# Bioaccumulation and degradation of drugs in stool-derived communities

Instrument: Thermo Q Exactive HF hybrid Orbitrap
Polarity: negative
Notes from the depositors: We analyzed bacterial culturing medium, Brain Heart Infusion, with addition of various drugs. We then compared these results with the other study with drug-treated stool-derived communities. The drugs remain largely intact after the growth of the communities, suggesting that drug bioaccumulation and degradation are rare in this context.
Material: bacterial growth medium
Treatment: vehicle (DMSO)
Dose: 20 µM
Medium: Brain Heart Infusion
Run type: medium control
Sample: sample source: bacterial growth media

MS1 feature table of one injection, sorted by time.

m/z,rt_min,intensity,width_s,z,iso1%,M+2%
389.062,1.69,2.6e5,4,-,-,-
494.122,1.69,2.5e5,3,-,-,-
371.071,1.69,2.5e5,4,-,-,-
404.131,1.69,2.4e5,4,-,-,-
570.243,1.69,2.3e5,3,-,-,-
361.089,1.69,2.1e5,5,-,-,-
181.036,1.69,1.9e5,3,-,-,-
453.081,1.69,1.7e5,2,-,-,-
264.063,1.69,1.4e5,3,-,-,-
89.263,1.69,1.3e5,4,-,-,-
231.077,1.69,1.3e5,3,-,-,-
347.073,1.69,1.2e6,3,-,-,-
61.987,1.69,8.2e5,2,-,-,-
60.766,1.69,7.4e5,4,-,-,-
200.056,1.69,7.2e5,4,-,-,-
339.065,1.69,5.5e5,4,-,-,-
60.765,1.69,5.5e5,4,-,-,-
72.266,1.69,4.5e5,4,-,-,-
118.040,1.69,4.1e5,5,-,-,-
141.018,1.69,3.8e5,4,-,-,-
92.024,1.69,3.8e5,5,-,-,-
381.061,1.69,3.1e5,4,-,-,-
391.136,1.69,2.0e5,3,-,-,-
173.926,1.69,1.9e5,4,-,-,-
360.998,1.69,1.8e5,5,-,-,-
475.102,1.69,1.8e5,4,-,-,-
472.103,1.69,1.7e5,5,-,-,-
455.251,1.69,1.6e5,10,-,-,-
403.077,1.69,1.4e5,4,-,-,-
657.254,1.69,1.4e5,2,-,-,-
182.045,1.69,1.3e5,4,-,-,-
448.158,1.70,7.3e5,4,1,22,-
452.131,1.70,4.9e5,4,-,-,-
344.074,1.70,2.8e5,3,-,-,-
146.045,1.70,2.3e5,30,-,-,-
291.083,1.70,2.2e5,4,-,-,-
421.068,1.70,2.2e5,3,-,-,-
534.294,1.70,2.1e5,8,-,-,-
445.104,1.70,1.6e5,4,-,-,-
617.229,1.70,1.5e5,8,-,-,-
379.101,1.71,9.5e5,3,1,20,-
518.145,1.71,6.7e5,3,-,-,-
262.039,1.71,5.4e5,5,-,-,-
244.082,1.71,5.1e5,8,-,-,-
451.067,1.71,4.2e5,3,-,-,-
503.200,1.71,3.3e5,5,-,-,-
341.040,1.71,2.9e5,3,-,-,-
507.141,1.71,2.6e5,2,-,-,-
493.125,1.71,2.5e5,3,-,-,-
103.003,1.71,2.5e5,10,-,-,-
282.040,1.71,2.4e5,3,-,-,-
504.184,1.71,2.3e5,4,-,-,-
234.956,1.71,2.3e5,3,-,-,-
445.159,1.71,2.3e5,3,-,-,-
489.184,1.71,2.3e5,4,-,-,-
375.116,1.71,1.9e5,2,-,-,-
517.149,1.71,1.8e5,2,-,-,-
572.258,1.71,1.5e5,3,-,-,-
192.023,1.71,1.5e5,15,-,-,-
322.105,1.72,6.7e5,5,-,-,-
136.028,1.72,5.1e5,4,-,-,-
245.114,1.72,4.2e5,5,-,-,-
349.127,1.72,2.4e5,3,-,-,-
100.003,1.72,1.9e5,11,-,-,-
299.016,1.72,1.8e5,17,-,-,-
267.010,1.72,1.5e5,14,-,-,-
244.094,1.72,1.5e5,3,-,-,-
263.071,1.72,6.5e5,5,-,-,-
435.119,1.72,6.2e5,3,-,-,-
567.196,1.72,5.7e5,3,1,26,-
354.106,1.72,4.1e5,6,-,-,-
488.179,1.72,3.5e5,3,-,-,-
370.101,1.72,2.9e5,3,-,-,-
402.129,1.72,2.6e5,3,-,-,-
347.111,1.72,2.5e5,2,-,-,-
220.065,1.72,1.8e5,5,-,-,-
313.013,1.72,1.4e5,5,-,-,-
228.051,1.72,1.4e5,5,-,-,-
313.032,1.72,1.3e5,4,-,-,-
508.216,1.73,1.5e6,5,-,-,-
188.002,1.73,1.0e6,5,-,-,-
476.179,1.73,7.1e5,2,-,-,-
169.098,1.73,6.2e5,4,-,-,-
401.151,1.73,5.2e5,6,-,-,-
260.114,1.73,4.7e5,5,-,-,-
383.132,1.73,4.0e5,5,-,-,-
335.111,1.73,3.1e5,3,-,-,-
201.033,1.73,2.6e5,3,-,-,-
292.083,1.73,2.3e5,5,-,-,-
310.997,1.73,1.9e5,4,-,-,-
281.026,1.73,1.8e5,5,-,-,-
214.085,1.73,1.4e5,4,-,-,-
441.199,1.73,1.3e5,3,-,-,-
296.125,1.73,1.3e5,5,-,-,-
198.088,1.74,1.4e6,4,1,12,-
201.088,1.74,6.2e5,5,-,-,-
301.103,1.74,3.7e5,5,-,-,-
305.043,1.74,3.5e5,3,-,-,-
471.184,1.74,2.9e5,3,-,-,-
349.075,1.74,2.8e5,6,-,-,-
